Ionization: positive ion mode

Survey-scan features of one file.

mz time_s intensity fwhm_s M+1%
615.577 953 2.1e1 6 -
555.577 953 2.1e1 4 -
558.521 953 1.7e1 3 -
585.526 953 1.6e1 5 -
243.888 953 4.3e1 5 -
526.543 953 4.0e1 7 -
534.503 953 3.9e1 5 -
551.537 953 3.0e1 4 -
589.562 953 2.3e1 4 -
250.181 953 1.4e1 6 -
667.589 953 1.0e1 4 -
357.267 954 2.7e1 5 -
657.624 954 2.5e1 5 -
569.587 954 2.5e1 3 -
401.298 954 2.2e1 4 -
142.997 954 1.9e1 6 -
489.343 954 1.8e1 6 -
429.327 954 1.8e1 11 -
927.258 954 2.2e1 4 -
528.555 954 2.2e1 6 -
672.653 954 2.1e1 3 -
532.501 954 1.8e1 4 -
610.634 955 5.0e1 4 -
621.630 955 4.1e1 4 -
611.645 955 2.1e1 7 -
496.494 955 2.7e1 7 -
678.692 956 3.9e1 15 -
688.680 956 3.5e1 6 -
595.600 956 3.5e1 5 -
677.676 956 2.9e1 9 -
549.517 956 2.7e1 6 -
494.475 956 2.2e1 6 -
698.662 956 2.2e1 6 -
490.446 956 1.2e1 4 -
621.442 956 1.1e1 3 -
510.503 956 4.3e1 3 -
598.647 956 2.3e1 6 -
507.466 956 2.1e1 6 -
642.603 957 3.9e1 4 -
146.983 957 3.4e1 8 -
686.673 957 2.9e1 4 -
587.536 957 2.6e1 5 -
673.641 957 2.5e1 8 -
653.699 957 2.2e1 5 -
716.698 957 2.0e1 4 -
621.611 957 4.1e1 4 -
647.638 957 3.8e1 5 -
644.619 957 3.5e1 3 -
482.463 957 2.8e1 3 -
555.581 957 2.4e1 5 -
724.681 957 2.2e1 5 -
635.629 958 3.7e1 7 -
625.654 958 2.9e1 7 -
553.542 958 2.8e1 4 -
583.598 958 2.4e1 4 -
182.199 958 2.3e1 3 -
441.326 958 2.2e1 4 -
547.511 958 2.0e1 6 -
533.481 958 1.8e1 5 -
509.481 958 1.6e1 5 -
529.440 958 1.6e1 5 -
579.576 958 4.3e1 16 -
652.679 958 3.6e1 5 -
591.579 958 3.3e1 4 -
523.512 958 2.5e1 7 -
506.481 958 2.1e1 4 -
383.323 958 2.0e1 4 -
736.744 958 1.6e1 6 -
518.490 958 1.6e1 6 -
105.956 958 1.2e1 11 -
660.646 959 4.5e1 18 -
595.614 959 4.5e1 5 -
638.662 959 4.4e1 12 -
141.984 959 4.2e1 5 -
542.573 959 2.7e1 15 -
285.300 959 2.5e1 4 -
112.089 959 1.9e1 18 -
547.502 959 1.9e1 3 -
486.513 959 1.3e1 8 -
243.893 959 4.1e1 3 -
665.657 959 3.8e1 3 -
182.969 959 3.7e1 12 -
577.558 959 3.5e1 5 -
223.995 959 3.1e1 15 -
659.639 959 3.0e1 15 -
533.375 959 1.4e1 3 -
696.754 959 1.3e1 4 -
588.548 960 3.9e1 11 -
581.587 960 3.7e1 15 -
674.669 960 3.5e1 18 -
537.518 960 2.9e1 7 -
535.505 960 2.4e1 10 -
484.483 960 1.8e1 4 -
519.475 960 1.5e1 3 -
124.091 960 1.5e1 12 -
763.521 960 1.3e1 3 -
397.292 960 1.0e1 2 -
616.579 960 4.8e1 11 -
633.619 960 3.6e1 4 -
609.624 960 3.1e1 4 -
599.423 960 3.0e1 2 -
339.347 960 2.3e1 5 -
639.672 960 2.3e1 4 -
284.922 960 2.2e1 8 -
704.710 960 2.0e1 3 -
691.691 960 1.9e1 7 -
408.376 960 9.4e0 5 -
524.525 961 5.0e1 8 -
702.700 961 2.6e1 7 -
699.658 961 2.3e1 4 -
569.399 961 1.4e1 5 -
528.432 961 1.1e1 5 -
602.570 961 4.9e1 24 -
644.614 961 4.5e1 23 -
588.557 961 4.0e1 14 -
569.583 961 3.4e1 7 -
672.650 961 3.1e1 9 -
507.475 961 2.1e1 7 -
250.183 961 2.0e1 4 -
701.676 961 1.7e1 4 -
527.543 961 1.7e1 5 -
228.199 961 1.4e1 6 -
662.654 962 4.8e1 8 -
664.670 962 4.3e1 13 -
621.612 962 4.1e1 4 -
525.526 962 2.8e1 8 -
511.505 962 2.2e1 6 -
523.498 962 2.1e1 4 -
142.993 962 1.7e1 13 -
611.653 962 1.5e1 5 -
415.297 962 1.1e1 4 -
648.649 962 4.9e1 9 -
660.657 962 3.4e1 6 -
698.669 962 2.5e1 4 -
545.486 962 1.6e1 6 -
542.445 962 1.2e1 6 -
662.665 963 5.1e1 16 -
560.528 963 4.5e1 20 -
652.689 963 3.6e1 7 -
508.500 963 2.8e1 5 -
651.420 963 2.1e1 6 -
669.604 963 1.6e1 4 -
571.463 963 1.6e1 5 -
514.544 963 1.5e1 4 -
520.487 963 3.8e1 6 -
670.620 963 3.4e1 12 -
498.500 963 3.1e1 5 -
613.564 963 1.9e1 11 -
675.682 963 1.9e1 6 -
507.287 963 1.5e1 2 -
712.672 963 1.4e1 6 -
548.531 964 4.6e1 6 -
512.525 964 3.5e1 15 -
555.571 964 2.3e1 12 -
706.719 964 2.3e1 4 -
703.666 964 2.2e1 4 -
145.957 964 2.0e1 4 -
541.567 964 1.8e1 4 -
494.475 964 1.7e1 5 -
101.509 964 1.6e1 3 -
538.549 964 4.8e1 3 -
565.562 964 4.4e1 9 -
666.683 964 3.7e1 10 -
562.551 964 3.6e1 4 -
553.548 964 3.4e1 5 -
534.501 964 3.2e1 6 -
617.584 964 3.0e1 5 -
687.668 964 2.4e1 3 -
528.423 964 1.7e1 5 -
250.189 964 1.5e1 5 -
674.656 965 4.0e1 13 -
579.565 965 3.9e1 4 -
637.641 965 3.3e1 11 -
526.548 965 2.6e1 3 -
415.311 965 1.3e1 5 -
712.689 965 1.3e1 5 -
286.914 965 1.1e1 12 -
607.607 966 3.7e1 12 -
427.330 966 1.3e1 7 -
577.551 966 4.1e1 6 -
631.598 966 2.6e1 3 -
584.608 966 2.3e1 6 -
145.962 966 2.3e1 5 -
612.651 966 2.2e1 5 -
532.502 966 1.9e1 4 -
284.916 966 1.5e1 6 -
624.647 967 5.0e1 13 -
570.599 967 2.4e1 6 -
684.646 967 2.1e1 5 -
691.699 967 1.8e1 3 -
621.606 967 4.6e1 4 -
664.679 967 4.4e1 5 -
601.552 967 2.4e1 4 -
557.598 967 1.0e1 5 -
616.581 968 5.1e1 9 -
576.553 968 4.8e1 3 -
111.523 968 4.0e1 17 -
586.530 968 3.4e1 7 -
647.630 968 3.4e1 7 -
688.676 968 3.0e1 5 -
561.525 968 2.4e1 5 -
714.684 968 2.2e1 8 -
495.332 968 1.0e1 5 -
605.587 968 4.6e1 16 -
526.537 968 4.5e1 5 -
537.521 968 2.7e1 7 -
700.684 968 2.4e1 7 -
487.358 968 2.3e1 7 -
701.662 968 1.9e1 10 -
716.212 968 1.0e1 6 -
619.600 969 4.3e1 24 -
510.499 969 3.7e1 6 -
534.505 969 3.5e1 6 -
603.569 969 3.5e1 16 -
692.697 969 3.0e1 4 -
401.294 969 3.0e1 10 -
549.524 969 2.9e1 3 -
651.673 969 2.9e1 8 -
523.510 969 2.5e1 11 -
665.436 969 1.7e1 6 -
521.479 969 1.6e1 5 -
101.011 969 9.3e0 6 -
624.632 969 4.5e1 6 -
600.544 969 4.0e1 9 -
654.618 969 3.3e1 4 -
704.704 969 2.5e1 3 -
339.357 969 2.4e1 7 -
754.736 969 1.3e1 4 -
630.608 970 4.5e1 6 -
609.622 970 4.0e1 4 -
574.538 970 3.7e1 17 -
645.606 970 3.5e1 12 -
551.547 970 3.4e1 9 -
659.629 970 3.0e1 7 -
611.640 970 2.7e1 7 -
413.271 970 2.5e1 6 -
691.707 970 2.0e1 6 -
761.649 970 1.8e1 4 -
725.684 970 1.6e1 4 -
500.518 970 1.5e1 5 -
284.918 970 1.3e1 3 -
142.997 970 1.2e1 5 -
770.733 970 9.9e0 4 -
524.516 970 4.6e1 10 -
550.534 970 4.3e1 7 -
658.629 970 3.8e1 7 -
548.523 970 3.5e1 6 -
617.579 970 3.3e1 4 -
539.538 970 2.8e1 11 -
684.648 970 2.8e1 6 -
927.252 970 2.0e1 5 70
528.426 970 1.9e1 2 -
514.537 970 1.7e1 5 -
384.356 970 1.6e1 4 -
284.305 970 1.5e1 4 -
591.555 971 3.6e1 4 -
677.673 971 3.5e1 5 -
560.517 971 2.9e1 9 -
141.002 971 2.9e1 5 -
706.702 971 2.8e1 7 -
551.541 971 4.2e1 12 -
407.334 971 2.6e1 5 -
385.297 971 2.6e1 4 -
625.655 971 2.5e1 5 -
673.639 971 2.3e1 3 -
528.561 971 2.2e1 4 -
102.084 971 1.9e1 5 -
136.026 971 1.8e1 9 -
443.338 971 1.7e1 5 -
647.634 972 3.5e1 2 -
546.508 972 2.6e1 6 -
629.584 972 2.6e1 5 -
718.734 972 2.0e1 8 -
466.434 972 1.4e1 5 -
705.702 972 1.4e1 5 -
570.485 972 2.4e1 4 -
484.494 972 1.9e1 7 -
505.436 972 1.7e1 3 -
100.016 972 1.4e1 5 -
593.578 973 4.6e1 3 -
579.572 973 4.3e1 9 -
146.986 973 4.1e1 14 -
510.509 973 4.0e1 3 -
597.614 973 2.8e1 4 -
687.673 973 2.1e1 10 -
726.701 973 1.5e1 4 -
540.557 973 4.2e1 9 -
623.627 973 3.6e1 6 -
539.543 973 3.3e1 11 -
583.613 973 2.6e1 9 -
556.595 973 2.2e1 3 -
170.098 973 1.6e1 8 -
707.511 973 1.6e1 3 -
492.456 973 1.3e1 3 -
105.957 973 1.3e1 8 -
567.573 974 5.1e1 30 -
550.542 974 4.8e1 9 -
664.666 974 4.5e1 7 -
635.631 974 4.4e1 4 -
663.664 974 4.1e1 5 -
494.472 974 2.1e1 5 -
445.326 974 2.1e1 5 -
525.523 974 2.0e1 4 -
559.505 974 1.9e1 5 -
145.960 974 1.8e1 8 -
495.341 974 1.6e1 4 -
588.555 974 4.9e1 16 -
538.542 974 4.9e1 6 -
601.552 974 3.6e1 7 -
401.298 974 3.5e1 5 -
577.543 974 3.4e1 6 -
639.653 974 3.2e1 4 -
676.674 975 4.5e1 11 -
615.548 975 3.2e1 5 -
141.986 975 2.8e1 2 -
561.519 975 2.8e1 6 -
313.245 975 2.6e1 3 -
685.655 975 2.4e1 5 -
686.667 975 2.3e1 6 -
583.602 975 2.2e1 7 -
542.571 975 2.2e1 6 -
470.474 975 2.0e1 4 -
527.543 975 1.8e1 10 -
438.383 975 1.3e1 5 -
678.677 975 4.3e1 5 -
536.519 975 4.3e1 13 -
565.549 975 3.8e1 3 -
661.639 975 3.7e1 6 -
553.558 975 3.3e1 10 -
273.179 975 1.1e1 4 -
623.638 976 3.6e1 3 -
556.582 976 2.5e1 5 -
677.519 976 1.8e1 4 -
602.565 976 4.7e1 13 -
589.556 976 3.9e1 11 -
629.570 976 3.7e1 3 -
651.650 976 3.5e1 4 -
182.199 976 2.4e1 4 -
407.342 976 2.2e1 4 -
496.492 976 2.2e1 4 -
570.472 976 1.7e1 3 -
149.031 976 1.0e1 4 -
674.661 977 4.4e1 6 -
102.132 977 2.8e1 16 -
584.624 977 2.5e1 5 -
509.492 977 1.7e1 4 -
452.412 977 9.4e0 3 -
603.561 977 3.9e1 17 -
357.267 977 3.8e1 19 -
656.601 977 2.2e1 5 -
434.336 977 2.2e1 6 -
541.550 977 1.7e1 7 -
519.462 977 1.6e1 4 -
438.395 977 1.4e1 8 -
112.517 977 1.3e1 6 -
261.142 977 1.3e1 4 -
100.012 977 1.2e1 3 -
660.650 978 4.7e1 9 -
637.657 978 3.2e1 6 -
589.544 978 3.1e1 4 -
520.497 978 2.4e1 6 -
524.520 978 4.2e1 7 -
625.657 978 3.4e1 4 -
721.709 978 1.8e1 3 -
245.881 978 1.3e1 4 -
483.462 978 1.2e1 3 -
593.588 979 5.0e1 12 -
631.593 979 4.2e1 7 -
614.554 979 4.1e1 7 -
112.091 979 2.8e1 11 -
182.966 979 1.7e1 3 -
544.478 979 1.6e1 5 -
501.390 979 1.4e1 5 -
760.765 979 1.2e1 6 -
643.587 979 3.1e1 9 -
651.664 979 2.9e1 5 -
601.538 979 2.8e1 4 -
445.324 979 2.7e1 3 -
612.654 979 2.2e1 5 -
731.723 979 1.7e1 7 -
507.462 979 1.6e1 5 -
273.173 979 1.5e1 3 -
284.303 979 1.5e1 6 -
688.680 980 4.5e1 3 -
616.578 980 4.4e1 7 -
672.630 980 3.6e1 4 -
569.594 980 2.9e1 10 -
668.618 980 2.4e1 4 -
655.597 980 2.4e1 8 -
535.502 980 2.2e1 7 -
627.563 980 2.2e1 8 -
443.348 980 1.7e1 5 -
504.451 980 1.7e1 5 -
438.382 980 1.3e1 3 -
560.523 980 3.5e1 7 -
103.960 980 3.0e1 50 -
243.893 980 3.0e1 7 -
698.649 980 2.8e1 4 -
510.506 980 2.7e1 6 -
675.664 980 2.5e1 9 -
